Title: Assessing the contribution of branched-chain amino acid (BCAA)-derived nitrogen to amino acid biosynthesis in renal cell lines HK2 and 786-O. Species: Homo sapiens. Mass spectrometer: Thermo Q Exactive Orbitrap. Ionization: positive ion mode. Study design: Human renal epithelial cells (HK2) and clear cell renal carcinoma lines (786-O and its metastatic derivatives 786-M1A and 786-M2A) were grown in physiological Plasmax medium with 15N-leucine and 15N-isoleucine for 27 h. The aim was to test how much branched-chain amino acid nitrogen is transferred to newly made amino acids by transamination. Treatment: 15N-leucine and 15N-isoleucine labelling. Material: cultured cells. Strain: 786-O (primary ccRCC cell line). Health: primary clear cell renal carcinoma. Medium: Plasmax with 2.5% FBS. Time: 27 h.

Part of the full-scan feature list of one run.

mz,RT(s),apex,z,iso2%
200.102,658,9.2e5,-,-
115.086,658,5.8e5,-,-
114.055,658,3.8e5,-,-
133.097,658,3.6e5,-,-
144.065,658,2.8e5,-,-
160.073,658,2.5e5,-,-
199.081,658,2.2e5,-,-
141.065,658,2.1e5,-,-
125.107,658,1.9e5,-,-
158.092,658,1.7e5,-,-
570.455,658,1.6e5,-,-
189.178,658,1.3e5,-,-
430.069,658,1.2e5,-,-
242.076,658,9.8e4,-,-
225.134,658,9.6e4,-,-
373.179,660,4.0e5,-,-
246.155,660,2.7e5,-,-
333.027,660,2.5e5,-,-
127.086,660,1.7e5,-,-
111.055,660,1.4e5,-,-
212.123,660,1.2e5,-,-
556.440,660,1.2e5,-,-
212.180,660,1.1e5,-,-
143.106,660,1.1e5,-,-
176.166,660,9.5e4,-,-
138.066,660,7.5e4,-,-
246.109,661,4.0e5,-,-
391.192,661,2.0e5,-,-
220.066,661,1.8e5,-,-
468.388,661,1.5e5,-,-
360.149,661,1.4e5,-,-
233.149,661,1.4e5,-,-
125.090,661,1.3e5,-,-
452.393,661,1.2e5,-,-
146.027,661,1.1e5,-,-
200.200,661,9.2e4,-,-
400.180,661,8.9e4,-,-
139.086,661,8.6e4,-,-
236.148,661,8.3e4,-,-
90.091,662,3.3e5,-,-
